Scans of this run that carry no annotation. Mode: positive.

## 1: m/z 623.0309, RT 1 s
623.033 <985>
558.013 <411>
540.005 <999>
477.986 <453>
475.992 <198>
455.985 <236>
415.970 <168>
413.976 <228>
393.969 <214>
353.951 <124>

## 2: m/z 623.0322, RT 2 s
623.032 <986>
558.016 <376>
541.004 <217>
540.006 <999>
477.987 <508>
475.999 <285>
455.997 <145>
415.963 <156>
393.965 <193>
333.951 <146>

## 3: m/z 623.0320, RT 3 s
623.034 <986>
558.011 <433>
540.006 <999>
477.987 <465>
475.996 <196>
455.984 <408>
415.974 <179>
413.974 <148>
393.965 <222>
331.959 <172>

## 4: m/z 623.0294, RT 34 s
623.035 <750>
558.014 <215>
541.007 <186>
540.008 <999>
477.986 <296>
475.993 <197>
455.982 <177>
415.971 <119>
413.977 <131>
393.973 <169>

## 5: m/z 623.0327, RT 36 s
623.033 <999>
558.012 <445>
541.002 <142>
540.005 <634>
478.980 <117>
477.987 <336>
475.996 <192>
455.992 <231>
393.969 <174>
331.953 <126>

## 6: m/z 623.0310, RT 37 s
623.033 <999>
558.014 <253>
540.006 <814>
477.990 <454>
476.000 <197>
455.988 <137>
415.973 <258>
393.969 <230>
331.951 <140>
287.948 <141>

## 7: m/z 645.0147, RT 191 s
629.264 <797>
557.826 <886>
498.268 <822>
414.231 <999>
409.893 <822>
312.389 <759>
229.159 <809>
219.099 <873>
203.137 <835>
200.176 <784>

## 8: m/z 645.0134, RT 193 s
645.017 <999>
642.325 <829>
586.698 <679>
559.817 <610>
554.276 <610>
548.251 <639>
332.150 <610>
332.099 <959>
154.092 <630>
134.056 <639>

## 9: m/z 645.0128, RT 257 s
642.740 <777>
471.848 <728>
392.227 <765>
341.255 <728>
235.097 <851>
191.139 <950>
157.140 <999>
132.098 <740>
120.082 <925>
115.039 <752>

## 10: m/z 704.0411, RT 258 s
645.015 <275>
644.004 <999>
538.323 <212>
523.733 <193>
500.970 <201>
358.410 <157>
217.138 <160>
215.133 <173>
201.122 <179>
195.140 <168>

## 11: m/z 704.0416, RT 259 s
645.010 <280>
644.092 <141>
644.006 <999>
538.331 <155>
439.269 <179>
434.850 <162>
382.166 <132>
369.052 <132>
263.139 <160>
185.146 <129>

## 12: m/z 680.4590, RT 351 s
680.469 <999>
594.026 <172>
565.089 <175>
474.689 <182>
426.811 <209>
365.026 <206>
167.016 <186>
131.019 <199>
112.997 <206>
98.987 <172>

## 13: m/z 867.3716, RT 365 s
823.004 <49>
627.455 <40>
456.902 <44>
455.169 <179>
454.170 <340>
453.166 <999>
447.656 <57>
437.193 <95>
388.182 <43>
359.332 <40>

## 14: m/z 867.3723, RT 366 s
647.273 <41>
458.233 <45>
455.162 <226>
454.170 <247>
453.165 <999>
452.925 <34>
438.199 <46>
437.193 <45>
352.260 <34>
119.082 <34>

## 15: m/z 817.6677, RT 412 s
695.337 <115>
570.233 <126>
512.200 <117>
456.809 <142>
342.862 <115>
286.136 <137>
258.142 <129>
185.075 <199>
184.120 <151>
184.074 <999>

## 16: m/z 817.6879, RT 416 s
674.599 <137>
570.333 <122>
528.059 <115>
417.008 <128>
339.312 <130>
292.959 <132>
184.097 <161>
184.072 <999>
160.049 <122>
130.108 <128>

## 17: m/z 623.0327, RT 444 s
623.031 <891>
558.014 <234>
541.006 <153>
540.003 <999>
477.992 <264>
455.987 <155>
415.969 <206>
393.971 <248>
371.968 <140>
125.991 <127>

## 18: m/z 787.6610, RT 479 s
751.624 <78>
689.642 <82>
439.008 <107>
424.039 <82>
302.193 <85>
241.096 <81>
185.076 <88>
184.071 <999>
164.919 <78>
86.098 <92>

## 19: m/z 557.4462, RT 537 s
519.355 <105>
519.301 <105>
302.216 <114>
302.141 <114>
301.865 <97>
301.211 <999>
244.911 <105>
233.225 <100>
194.119 <107>
129.897 <128>

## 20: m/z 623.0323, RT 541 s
623.029 <999>
558.007 <326>
540.006 <745>
477.981 <271>
475.996 <279>
455.981 <254>
415.968 <163>
393.973 <138>
353.955 <150>
264.268 <211>

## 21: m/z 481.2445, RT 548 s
481.248 <999>
460.494 <132>
442.287 <124>
426.177 <119>
425.176 <214>
326.274 <128>
301.112 <151>
274.915 <121>
265.122 <121>
185.885 <147>

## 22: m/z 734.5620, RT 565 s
592.547 <107>
353.343 <112>
338.334 <115>
264.269 <93>
201.141 <93>
185.105 <101>
185.081 <101>
184.071 <999>
98.987 <104>
95.918 <93>

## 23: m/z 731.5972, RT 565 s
728.481 <127>
592.553 <147>
591.531 <320>
485.309 <103>
314.258 <115>
184.071 <999>
117.091 <115>
115.118 <141>
86.092 <133>
61.942 <107>

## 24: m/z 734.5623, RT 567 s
592.531 <105>
591.536 <71>
575.443 <86>
565.117 <80>
551.491 <70>
380.702 <81>
185.076 <165>
184.070 <999>
123.129 <66>
109.098 <73>

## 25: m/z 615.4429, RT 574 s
615.441 <999>
499.320 <155>
296.898 <147>
294.990 <162>
291.141 <183>
263.094 <143>
140.958 <166>
133.086 <157>
125.134 <145>
107.968 <159>

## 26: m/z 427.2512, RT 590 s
265.068 <409>
229.003 <999>
213.002 <572>
210.993 <433>
198.990 <682>
197.011 <802>
194.995 <987>
180.977 <667>
180.001 <403>
178.999 <975>

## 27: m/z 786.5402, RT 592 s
786.552 <467>
689.647 <229>
661.457 <200>
233.199 <229>
216.155 <195>
215.138 <295>
186.126 <603>
184.072 <999>
117.089 <701>
115.074 <206>

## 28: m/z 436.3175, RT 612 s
436.322 <999>
433.363 <107>
420.286 <107>
381.242 <109>
364.222 <107>
341.237 <122>
328.797 <101>
288.056 <142>
191.126 <105>
87.052 <150>

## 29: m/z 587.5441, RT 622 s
587.540 <999>
515.452 <90>
450.423 <101>
352.928 <82>
304.270 <96>
303.237 <93>
176.993 <80>
155.100 <82>
118.078 <101>
103.989 <99>

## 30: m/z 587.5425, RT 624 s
587.544 <999>
529.420 <123>
515.326 <116>
393.203 <129>
325.237 <131>
234.225 <133>
209.076 <127>
197.124 <112>
123.114 <139>
123.043 <108>

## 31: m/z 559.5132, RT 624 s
559.510 <999>
515.321 <145>
476.297 <134>
475.325 <143>
363.166 <256>
310.312 <212>
299.142 <129>
255.202 <140>
168.051 <156>
112.081 <170>

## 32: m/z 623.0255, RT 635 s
623.026 <999>
558.008 <339>
540.999 <167>
540.002 <527>
477.983 <239>
475.996 <231>
415.973 <173>
393.967 <184>
289.941 <135>
264.265 <135>

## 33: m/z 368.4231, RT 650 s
368.420 <999>
366.212 <145>
324.327 <148>
287.149 <186>
284.289 <161>
237.110 <179>
184.187 <192>
169.176 <145>
158.063 <155>
115.080 <223>

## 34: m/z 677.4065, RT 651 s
677.416 <999>
661.439 <146>
606.361 <233>
605.386 <155>
605.353 <228>
564.513 <146>
550.321 <221>
509.298 <162>
109.101 <148>
95.085 <146>

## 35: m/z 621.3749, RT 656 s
619.620 <316>
619.360 <761>
558.016 <479>
553.395 <347>
540.004 <999>
477.988 <588>
415.968 <652>
413.989 <302>
313.178 <506>
177.125 <285>

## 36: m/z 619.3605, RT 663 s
558.062 <419>
558.012 <398>
540.005 <999>
477.990 <490>
475.984 <395>
455.983 <302>
413.986 <313>
393.973 <341>
329.944 <370>
290.927 <331>

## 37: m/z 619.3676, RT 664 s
619.360 <688>
558.020 <456>
541.008 <319>
540.007 <999>
496.966 <334>
455.978 <303>
415.973 <287>
413.980 <500>
393.963 <303>
374.965 <299>

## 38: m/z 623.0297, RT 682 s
623.034 <799>
619.358 <396>
558.014 <661>
541.014 <345>
540.007 <974>
540.000 <999>
475.987 <534>
413.975 <283>
393.975 <392>
291.938 <262>

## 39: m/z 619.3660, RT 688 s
619.369 <999>
615.881 <280>
558.012 <293>
553.926 <280>
540.006 <501>
475.993 <523>
393.961 <332>
373.975 <378>
353.003 <285>
290.924 <276>

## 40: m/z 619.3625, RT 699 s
619.370 <999>
541.007 <366>
540.007 <746>
387.250 <357>
327.206 <298>
290.013 <294>
247.982 <307>
241.909 <316>
173.022 <348>
125.996 <325>

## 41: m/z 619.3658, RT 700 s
619.368 <809>
617.412 <440>
558.011 <446>
540.010 <999>
477.993 <538>
475.989 <476>
415.979 <333>
395.966 <420>
346.316 <348>
291.936 <338>

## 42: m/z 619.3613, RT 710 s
619.366 <999>
558.010 <391>
540.990 <374>
540.005 <721>
477.985 <339>
455.994 <452>
415.973 <812>
413.967 <443>
393.975 <334>
226.965 <369>

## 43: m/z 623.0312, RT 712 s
623.031 <999>
621.396 <222>
620.589 <222>
620.384 <644>
619.368 <252>
540.033 <229>
465.403 <236>
261.164 <236>
181.141 <202>
166.086 <216>

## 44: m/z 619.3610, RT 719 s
619.366 <958>
617.449 <383>
573.342 <383>
558.032 <420>
557.998 <375>
540.016 <542>
539.990 <999>
477.965 <383>
354.928 <342>
331.954 <387>

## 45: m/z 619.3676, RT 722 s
619.372 <999>
540.007 <528>
502.296 <217>
477.985 <317>
476.147 <237>
455.974 <304>
393.972 <234>
265.269 <217>
203.957 <217>
87.043 <287>

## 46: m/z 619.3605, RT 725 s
619.364 <999>
596.406 <217>
551.406 <197>
540.003 <439>
494.001 <191>
477.995 <273>
449.251 <245>
413.195 <211>
135.077 <197>
133.086 <208>

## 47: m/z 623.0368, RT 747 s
623.031 <447>
620.409 <582>
620.364 <999>
558.001 <539>
541.018 <613>
540.019 <570>
477.995 <503>
475.979 <515>
186.135 <478>
85.045 <405>

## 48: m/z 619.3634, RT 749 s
619.364 <999>
560.504 <466>
540.016 <781>
477.985 <281>
475.993 <449>
455.996 <407>
419.241 <273>
413.978 <319>
270.984 <273>
108.003 <277>

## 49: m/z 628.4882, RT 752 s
625.307 <237>
625.268 <121>
562.501 <284>
561.505 <999>
560.499 <948>
378.813 <150>
311.281 <127>
255.070 <155>
230.964 <146>
107.974 <131>

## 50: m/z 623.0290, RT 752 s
621.404 <621>
560.505 <659>
558.015 <708>
478.071 <766>
478.002 <679>
476.043 <601>
415.976 <999>
331.949 <727>
269.247 <601>
246.948 <727>

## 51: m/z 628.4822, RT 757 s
562.500 <192>
561.496 <440>
560.497 <999>
391.334 <145>
326.237 <142>
294.967 <124>
216.925 <128>
207.955 <145>
205.075 <130>
167.028 <118>

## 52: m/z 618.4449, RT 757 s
616.573 <262>
615.572 <380>
561.498 <310>
560.496 <999>
530.217 <231>
487.167 <236>
383.252 <266>
312.784 <227>
284.817 <266>
216.916 <288>

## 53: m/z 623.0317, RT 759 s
623.031 <999>
621.382 <357>
620.367 <714>
540.089 <367>
540.008 <724>
455.974 <586>
454.842 <372>
331.943 <382>
158.955 <357>
115.077 <321>

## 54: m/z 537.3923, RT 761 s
537.391 <724>
521.497 <58>
284.280 <63>
282.275 <240>
281.295 <68>
265.268 <175>
264.266 <999>
256.264 <110>
253.272 <64>
252.266 <135>

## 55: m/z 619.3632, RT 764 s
619.364 <999>
616.574 <400>
578.449 <334>
539.999 <638>
537.389 <396>
458.074 <295>
336.949 <304>
322.268 <321>
240.966 <321>
172.141 <304>

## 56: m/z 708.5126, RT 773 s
665.473 <195>
664.464 <412>
663.455 <585>
608.390 <364>
607.385 <760>
553.339 <106>
552.331 <502>
551.327 <999>
496.257 <102>
495.271 <584>

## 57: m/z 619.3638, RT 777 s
619.355 <999>
616.584 <586>
615.595 <348>
573.355 <438>
540.012 <741>
537.378 <361>
477.977 <496>
476.241 <387>
266.932 <361>
123.993 <348>

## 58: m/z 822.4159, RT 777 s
727.626 <120>
688.423 <122>
687.431 <275>
686.568 <122>
686.435 <323>
685.431 <999>
573.356 <118>
429.279 <164>
200.150 <168>
156.139 <192>

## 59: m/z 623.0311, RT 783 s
623.032 <676>
620.361 <377>
619.377 <391>
541.002 <497>
540.000 <999>
477.984 <594>
455.987 <479>
393.974 <552>
352.962 <336>
90.976 <313>

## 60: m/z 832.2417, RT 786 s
429.081 <315>
359.029 <273>
355.071 <898>
299.062 <331>
281.053 <362>
221.087 <237>
167.103 <296>
166.097 <999>
165.115 <240>
125.069 <308>

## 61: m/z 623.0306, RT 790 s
558.001 <598>
541.027 <419>
540.011 <999>
455.184 <311>
292.970 <301>
226.951 <828>
216.917 <360>
186.963 <293>
158.958 <446>
118.989 <293>

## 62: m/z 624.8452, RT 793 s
623.022 <126>
622.024 <999>
558.011 <85>
540.018 <78>
477.981 <105>
393.973 <79>
226.948 <118>
218.917 <84>
216.926 <172>
90.979 <96>

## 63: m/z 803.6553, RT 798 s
801.485 <93>
661.616 <193>
659.601 <155>
244.105 <124>
190.924 <107>
185.073 <158>
184.069 <999>
183.066 <116>
124.998 <86>
95.075 <90>

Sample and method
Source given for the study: Homo sapiens
Instrument: maXis
Preparation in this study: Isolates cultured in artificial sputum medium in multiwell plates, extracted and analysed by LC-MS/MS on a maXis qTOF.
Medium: artificial sputum medium
Material: culture
Project: CF Strains ASM Media
Repository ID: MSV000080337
